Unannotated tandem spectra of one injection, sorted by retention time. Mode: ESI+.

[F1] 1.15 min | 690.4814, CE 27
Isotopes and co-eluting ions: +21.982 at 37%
    (274.272,99%)
    (275.275,100%)
    (276.278,36%)

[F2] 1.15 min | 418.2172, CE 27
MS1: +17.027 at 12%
    (119.085,100%)
    (120.088,91%)
    (121.091,26%)
    (135.080,4%)

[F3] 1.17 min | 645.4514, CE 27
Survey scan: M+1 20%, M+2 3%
    (230.246,100%)
    (231.250,56%)

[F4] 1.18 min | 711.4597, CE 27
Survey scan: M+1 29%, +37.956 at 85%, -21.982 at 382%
    (437.190,71%)
    (438.194,100%)

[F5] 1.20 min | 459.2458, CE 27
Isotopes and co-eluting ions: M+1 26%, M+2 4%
    (119.085,100%)
    (135.080,19%)

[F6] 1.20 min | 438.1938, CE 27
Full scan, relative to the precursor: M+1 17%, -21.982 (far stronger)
    (303.118,1%)
    (304.121,2%)
    (438.194,100%)

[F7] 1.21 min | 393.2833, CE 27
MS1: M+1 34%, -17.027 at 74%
    (376.257,100%)

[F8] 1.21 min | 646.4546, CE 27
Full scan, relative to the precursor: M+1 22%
    (230.246,100%)
    (231.250,86%)
    (232.253,25%)
    (469.262,7%)

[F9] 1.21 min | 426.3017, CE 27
    (129.065,13%)
    (130.049,11%)
    (147.075,12%)
    (245.152,4%)
    (280.233,7%)
    (319.240,4%)
    (337.250,7%)
    (355.260,100%)
    (373.271,17%)

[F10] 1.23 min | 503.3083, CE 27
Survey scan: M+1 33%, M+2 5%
    (89.107,100%)

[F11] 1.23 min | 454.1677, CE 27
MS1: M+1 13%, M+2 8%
    (173.501,3%)
    (184.072,1%)
    (272.798,1%)
    (454.167,100%)

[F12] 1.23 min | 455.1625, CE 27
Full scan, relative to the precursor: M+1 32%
    (111.899,1%)
    (142.947,4%)
    (189.229,1%)
    (207.059,1%)
    (270.904,1%)
    (335.217,6%)
    (455.165,100%)

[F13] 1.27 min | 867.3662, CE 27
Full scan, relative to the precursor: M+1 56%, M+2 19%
    (453.164,100%)

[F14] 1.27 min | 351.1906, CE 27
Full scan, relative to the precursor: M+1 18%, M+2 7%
    (93.069,44%)
    (119.084,47%)
    (133.100,51%)
    (147.116,55%)
    (149.131,43%)
    (151.047,56%)
    (152.031,52%)
    (161.131,68%)
    (169.057,83%)
    (207.098,100%)
    (241.193,45%)
    (259.204,95%)
    (333.171,48%)
    (334.198,53%)

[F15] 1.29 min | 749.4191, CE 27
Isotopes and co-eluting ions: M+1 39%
    (335.217,22%)
    (437.190,100%)

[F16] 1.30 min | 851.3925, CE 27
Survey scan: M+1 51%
    (437.190,100%)

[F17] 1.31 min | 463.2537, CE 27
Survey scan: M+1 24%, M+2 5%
    (91.057,12%)
    (149.044,11%)
    (167.054,13%)
    (341.015,8%)
    (342.016,20%)
    (359.026,32%)
    (360.026,100%)
    (360.219,7%)
    (378.229,5%)
    (430.087,20%)
    (463.254,85%)

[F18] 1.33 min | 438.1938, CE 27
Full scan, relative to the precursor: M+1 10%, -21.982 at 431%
    (266.246,1%)
    (303.118,2%)
    (304.121,4%)
    (438.194,100%)

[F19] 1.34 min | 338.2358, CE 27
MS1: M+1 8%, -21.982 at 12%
    (179.141,1%)
    (222.184,1%)
    (240.195,1%)
    (320.256,5%)
    (338.236,100%)

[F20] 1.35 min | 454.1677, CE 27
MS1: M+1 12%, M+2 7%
    (184.072,100%)
    (454.167,77%)

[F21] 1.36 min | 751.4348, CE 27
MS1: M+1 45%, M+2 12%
    (337.232,38%)
    (437.190,100%)

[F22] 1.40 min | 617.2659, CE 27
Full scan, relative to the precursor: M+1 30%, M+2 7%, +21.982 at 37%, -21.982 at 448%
    (148.840,5%)
    (265.007,7%)
    (283.017,100%)
    (335.255,33%)
    (437.203,13%)
    (617.266,19%)

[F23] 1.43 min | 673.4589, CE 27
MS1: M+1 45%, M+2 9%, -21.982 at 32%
    (337.232,4%)
    (359.214,100%)

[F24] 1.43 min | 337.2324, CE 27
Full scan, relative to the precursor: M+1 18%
    (337.185,1%)
    (337.194,1%)
    (337.232,100%)
    (337.281,1%)

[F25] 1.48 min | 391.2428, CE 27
    (149.022,1%)
    (317.206,1%)
    (391.243,100%)

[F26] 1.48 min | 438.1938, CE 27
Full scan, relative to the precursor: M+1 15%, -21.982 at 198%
    (89.059,1%)
    (237.206,1%)
    (239.147,1%)
    (246.209,1%)
    (291.192,5%)
    (298.346,1%)
    (303.118,2%)
    (304.121,5%)
    (309.198,1%)
    (319.174,2%)
    (337.185,3%)
    (375.249,5%)
    (393.256,1%)
    (438.194,100%)

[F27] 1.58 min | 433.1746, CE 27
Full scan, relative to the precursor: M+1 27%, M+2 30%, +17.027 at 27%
    (119.085,100%)

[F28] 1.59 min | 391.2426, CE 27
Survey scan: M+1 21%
    (149.023,1%)
    (285.296,1%)
    (317.207,1%)
    (329.322,1%)
    (391.243,100%)

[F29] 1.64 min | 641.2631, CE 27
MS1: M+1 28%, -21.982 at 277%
    (286.988,100%)
    (304.999,5%)
    (461.200,11%)
    (641.263,37%)

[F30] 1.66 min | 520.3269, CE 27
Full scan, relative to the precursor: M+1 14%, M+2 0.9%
    (184.072,100%)
    (185.076,40%)
    (186.076,28%)

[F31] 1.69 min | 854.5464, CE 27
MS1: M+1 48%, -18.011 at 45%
    (86.096,8%)
    (146.981,43%)
    (335.255,14%)
    (357.237,11%)
    (481.229,100%)
    (540.302,82%)

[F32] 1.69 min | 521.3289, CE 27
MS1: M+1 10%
    (184.072,100%)
    (185.076,52%)
    (186.076,60%)
    (187.080,14%)
    (336.259,4%)

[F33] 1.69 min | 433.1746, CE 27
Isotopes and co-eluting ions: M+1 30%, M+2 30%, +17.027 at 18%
    (119.085,100%)

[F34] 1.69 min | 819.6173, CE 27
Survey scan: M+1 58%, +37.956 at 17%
    (184.072,100%)
    (518.321,13%)

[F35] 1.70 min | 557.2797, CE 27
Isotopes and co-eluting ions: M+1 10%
    (86.096,36%)
    (87.099,7%)
    (162.955,100%)
    (163.958,11%)
    (336.259,9%)
    (497.204,10%)
    (498.207,92%)
    (557.280,29%)

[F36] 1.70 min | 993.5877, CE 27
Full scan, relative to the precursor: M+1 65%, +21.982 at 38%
    (184.072,100%)
    (518.321,13%)

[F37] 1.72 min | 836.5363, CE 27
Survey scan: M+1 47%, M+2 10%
    (86.096,9%)
    (146.981,45%)
    (335.256,15%)
    (357.238,11%)
    (481.229,100%)
    (540.302,79%)

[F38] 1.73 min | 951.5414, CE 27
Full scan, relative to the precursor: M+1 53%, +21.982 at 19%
    (335.255,100%)

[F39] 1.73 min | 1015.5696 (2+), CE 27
    (146.981,13%)
    (481.229,55%)
    (540.302,100%)

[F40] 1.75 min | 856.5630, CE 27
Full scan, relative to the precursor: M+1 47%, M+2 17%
    (86.096,9%)
    (146.981,44%)
    (335.256,15%)
    (357.238,12%)
    (481.229,100%)
    (540.302,86%)

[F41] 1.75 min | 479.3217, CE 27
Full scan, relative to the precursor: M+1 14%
    (306.277,1%)
    (307.280,7%)
    (336.259,1%)
    (337.262,1%)
    (338.265,2%)
    (479.322,100%)

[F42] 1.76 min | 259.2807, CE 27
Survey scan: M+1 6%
    (85.101,1%)
    (86.104,1%)
    (241.270,8%)
    (259.281,100%)

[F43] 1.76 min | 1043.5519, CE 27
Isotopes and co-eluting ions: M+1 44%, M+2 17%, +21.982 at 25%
    (337.271,100%)

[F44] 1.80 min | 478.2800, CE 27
    (306.277,100%)
    (335.256,25%)
    (336.259,19%)
    (337.262,90%)

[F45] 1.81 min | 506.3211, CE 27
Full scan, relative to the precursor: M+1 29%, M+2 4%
    (184.072,100%)

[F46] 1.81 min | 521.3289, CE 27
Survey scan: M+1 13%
    (86.096,4%)
    (104.106,13%)
    (105.110,5%)
    (184.072,100%)
    (185.076,53%)
    (186.076,59%)
    (187.080,13%)
    (336.259,5%)
    (337.272,7%)
    (503.319,6%)
    (521.331,7%)

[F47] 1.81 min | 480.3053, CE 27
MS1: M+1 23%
    (184.072,100%)

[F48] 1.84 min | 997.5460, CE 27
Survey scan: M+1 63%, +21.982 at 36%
    (335.256,100%)
    (337.271,6%)

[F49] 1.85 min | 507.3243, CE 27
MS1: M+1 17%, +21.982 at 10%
    (184.072,100%)
    (185.075,24%)

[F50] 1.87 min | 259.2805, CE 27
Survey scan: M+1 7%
    (85.101,1%)
    (241.270,8%)
    (259.281,100%)

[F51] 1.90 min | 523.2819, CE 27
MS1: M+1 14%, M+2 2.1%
    (88.039,6%)
    (106.049,5%)
    (264.238,5%)
    (337.271,18%)
    (338.275,100%)

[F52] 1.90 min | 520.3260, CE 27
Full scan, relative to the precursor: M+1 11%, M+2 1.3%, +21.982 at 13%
    (104.106,24%)
    (105.110,7%)
    (184.072,100%)
    (185.076,40%)
    (186.076,26%)
    (335.256,4%)
    (459.185,6%)
    (502.316,9%)
    (520.327,13%)

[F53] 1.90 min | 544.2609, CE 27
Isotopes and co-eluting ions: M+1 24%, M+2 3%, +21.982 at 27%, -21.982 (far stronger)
    (110.021,4%)
    (120.965,16%)
    (184.072,7%)
    (207.997,100%)
    (337.271,36%)
    (439.219,11%)
    (457.230,32%)
    (544.261,11%)

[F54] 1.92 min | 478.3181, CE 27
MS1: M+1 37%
    (306.277,4%)
    (335.256,1%)
    (336.259,1%)
    (337.262,3%)
    (478.318,100%)

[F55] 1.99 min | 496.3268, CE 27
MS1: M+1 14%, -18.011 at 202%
    (184.072,100%)
    (185.076,42%)
    (186.076,32%)

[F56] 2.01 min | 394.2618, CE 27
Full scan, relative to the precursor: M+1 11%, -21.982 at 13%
    (195.122,1%)
    (336.303,1%)
    (377.260,1%)
    (394.262,100%)

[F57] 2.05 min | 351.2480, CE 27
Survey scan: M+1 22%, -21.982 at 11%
    (153.088,1%)
    (351.248,100%)

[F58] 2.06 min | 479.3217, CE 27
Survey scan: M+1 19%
    (95.085,1%)
    (124.937,1%)
    (184.072,1%)
    (306.277,1%)
    (307.280,6%)
    (336.259,1%)
    (337.273,2%)
    (338.264,1%)
    (409.224,1%)
    (461.201,1%)
    (479.322,100%)

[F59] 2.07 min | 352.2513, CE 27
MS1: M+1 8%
    (173.501,1%)
    (352.251,100%)

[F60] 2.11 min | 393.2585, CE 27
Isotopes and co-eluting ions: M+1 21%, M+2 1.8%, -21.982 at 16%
    (376.257,3%)
    (393.258,100%)

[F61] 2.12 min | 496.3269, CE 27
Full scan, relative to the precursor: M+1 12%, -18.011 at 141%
    (104.106,9%)
    (184.072,100%)
    (185.076,44%)
    (186.076,33%)
    (311.256,4%)
    (496.326,4%)

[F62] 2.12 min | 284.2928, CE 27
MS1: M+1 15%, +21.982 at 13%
    (88.075,3%)
    (240.266,1%)
    (284.293,100%)

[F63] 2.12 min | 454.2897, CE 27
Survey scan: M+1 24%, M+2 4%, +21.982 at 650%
    (282.277,100%)

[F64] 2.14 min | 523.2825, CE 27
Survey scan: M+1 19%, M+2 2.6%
    (88.039,6%)
    (106.049,5%)
    (184.072,10%)
    (185.076,5%)
    (186.076,6%)
    (337.271,18%)
    (338.275,100%)
    (351.270,4%)

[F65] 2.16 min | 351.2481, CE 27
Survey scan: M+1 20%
    (334.308,1%)
    (351.248,100%)

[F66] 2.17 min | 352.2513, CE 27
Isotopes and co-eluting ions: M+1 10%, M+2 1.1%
    (89.059,2%)
    (133.085,2%)
    (158.831,1%)
    (195.121,1%)
    (335.311,3%)
    (352.251,100%)

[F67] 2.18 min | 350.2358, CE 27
    (85.100,10%)
    (107.883,4%)
    (183.203,4%)
    (207.100,4%)
    (350.236,100%)

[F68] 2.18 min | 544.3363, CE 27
    (86.096,17%)
    (87.099,5%)
    (104.106,5%)
    (146.981,88%)
    (147.984,13%)
    (148.985,18%)
    (184.072,100%)
    (207.997,15%)
    (337.271,14%)
    (338.275,15%)
    (339.278,29%)
    (361.259,8%)
    (484.248,20%)
    (485.251,91%)

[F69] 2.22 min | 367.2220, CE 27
    (75.020,100%)
    (103.917,93%)
    (119.903,89%)
    (121.991,94%)
    (130.049,86%)
    (245.286,78%)
    (276.099,74%)

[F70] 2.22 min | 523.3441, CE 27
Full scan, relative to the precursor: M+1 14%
    (184.072,100%)
    (185.076,54%)
    (186.076,67%)
    (187.080,14%)
    (338.275,7%)

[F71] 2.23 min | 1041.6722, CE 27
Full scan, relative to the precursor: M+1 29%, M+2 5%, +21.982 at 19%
    (184.072,100%)
    (185.076,18%)
    (186.076,5%)
    (520.337,7%)
    (521.340,9%)
    (522.343,6%)

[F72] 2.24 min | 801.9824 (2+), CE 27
    (86.096,7%)
    (146.981,29%)
    (337.271,9%)
    (359.253,5%)
    (483.245,78%)
    (484.248,8%)
    (542.318,100%)
    (543.321,12%)

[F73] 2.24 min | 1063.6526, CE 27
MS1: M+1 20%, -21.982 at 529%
    (86.096,19%)
    (146.981,86%)
    (147.984,6%)
    (184.072,14%)
    (337.271,15%)
    (338.274,15%)
    (359.253,7%)
    (360.256,7%)
    (483.245,98%)
    (484.248,100%)
    (485.251,49%)
    (542.318,74%)
    (543.321,96%)
    (544.324,61%)

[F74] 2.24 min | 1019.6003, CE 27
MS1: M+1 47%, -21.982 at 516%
    (86.096,8%)
    (146.981,38%)
    (184.072,11%)
    (337.271,16%)
    (359.253,7%)
    (483.245,100%)
    (542.318,86%)

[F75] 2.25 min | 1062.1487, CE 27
    (86.096,10%)
    (146.981,39%)
    (337.271,13%)
    (359.253,6%)
    (483.245,100%)
    (484.248,10%)
    (542.318,92%)
    (543.321,11%)

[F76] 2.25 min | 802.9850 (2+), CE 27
    (86.096,11%)
    (146.981,46%)
    (337.271,11%)
    (338.275,5%)
    (359.253,4%)
    (483.245,82%)
    (484.248,49%)
    (485.252,4%)
    (542.318,100%)
    (543.321,61%)
    (544.325,9%)

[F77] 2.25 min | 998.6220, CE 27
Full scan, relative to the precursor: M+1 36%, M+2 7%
    (184.072,100%)
    (185.076,11%)
    (520.337,8%)
    (521.340,9%)

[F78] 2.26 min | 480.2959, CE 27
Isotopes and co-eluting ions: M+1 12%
    (308.293,8%)
    (337.271,28%)
    (338.275,21%)
    (339.278,100%)

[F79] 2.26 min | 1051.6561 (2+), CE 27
    (86.096,9%)
    (104.106,31%)
    (146.981,9%)
    (184.072,100%)
    (198.088,17%)
    (337.271,9%)
    (483.245,32%)
    (484.249,9%)
    (520.336,30%)
    (521.339,14%)
    (542.318,60%)
    (543.321,23%)
    (791.486,12%)
    (1051.647,8%)

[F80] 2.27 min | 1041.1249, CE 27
    (184.072,100%)
    (185.075,11%)
    (520.337,9%)
    (521.340,10%)

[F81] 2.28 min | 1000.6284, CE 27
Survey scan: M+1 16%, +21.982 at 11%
    (184.072,100%)
    (185.076,26%)
    (186.076,14%)
    (337.271,6%)
    (338.275,4%)
    (521.339,6%)
    (522.342,7%)

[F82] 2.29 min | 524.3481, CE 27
    (184.072,21%)
    (185.076,14%)
    (186.076,22%)
    (187.080,8%)
    (339.287,100%)

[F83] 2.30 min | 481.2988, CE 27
    (95.085,4%)
    (308.293,4%)
    (309.296,26%)
    (337.271,8%)
    (338.275,62%)
    (339.278,27%)
    (340.280,100%)

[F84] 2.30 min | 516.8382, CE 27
    (104.106,13%)
    (146.980,16%)
    (179.981,50%)
    (218.234,14%)
    (250.220,10%)
    (258.051,13%)
    (272.049,11%)
    (337.272,20%)
    (407.452,12%)
    (455.185,58%)
    (456.188,29%)
    (457.229,37%)
    (473.195,100%)
    (474.198,41%)

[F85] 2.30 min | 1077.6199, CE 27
    (86.096,5%)
    (148.835,4%)
    (148.846,5%)
    (162.955,15%)
    (337.271,100%)
    (338.275,67%)
    (499.219,50%)
    (558.292,48%)

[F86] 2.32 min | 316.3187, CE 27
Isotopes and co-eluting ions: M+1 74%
    (88.075,4%)
    (102.091,1%)
    (106.086,5%)
    (298.308,4%)
    (316.319,100%)

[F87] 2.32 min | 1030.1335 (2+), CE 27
    (104.106,10%)
    (146.981,5%)
    (173.499,6%)
    (184.072,100%)
    (483.245,34%)
    (484.246,5%)
    (502.327,6%)
    (520.336,33%)
    (521.340,7%)
    (542.318,67%)
    (543.322,12%)

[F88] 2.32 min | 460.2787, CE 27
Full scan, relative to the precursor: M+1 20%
    (155.010,93%)
    (245.224,76%)
    (338.312,90%)
    (407.359,100%)

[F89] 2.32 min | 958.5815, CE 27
    (337.271,76%)
    (338.275,100%)
    (339.278,63%)
    (340.280,21%)

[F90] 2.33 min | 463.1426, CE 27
    (91.057,13%)
    (149.044,11%)
    (167.054,10%)
    (168.054,4%)
    (341.016,5%)
    (342.016,19%)
    (343.995,4%)
    (359.026,33%)
    (360.026,100%)
    (430.086,23%)

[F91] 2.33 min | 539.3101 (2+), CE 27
    (86.096,22%)
    (104.106,100%)
    (173.495,11%)
    (173.504,22%)
    (184.072,10%)
    (240.098,50%)
    (337.271,38%)
    (338.275,14%)
    (371.178,12%)
    (502.259,10%)
    (502.327,10%)
    (509.773,16%)
    (539.309,43%)
    (682.273,19%)

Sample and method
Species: Helicoverpa armigera
Acquired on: Thermo Fusion Tribrid Orbitrap
Run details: medium: artificial diet; time: early response (0.5-6 h); treatment: artificial diet with rCanPI-7 protease inhibitor; method: positive mode; material: whole larvae; chromatography: Reversed phase; ACQUITY UPLC HSS T3 (100 x 2.1mm,1.8um)
Data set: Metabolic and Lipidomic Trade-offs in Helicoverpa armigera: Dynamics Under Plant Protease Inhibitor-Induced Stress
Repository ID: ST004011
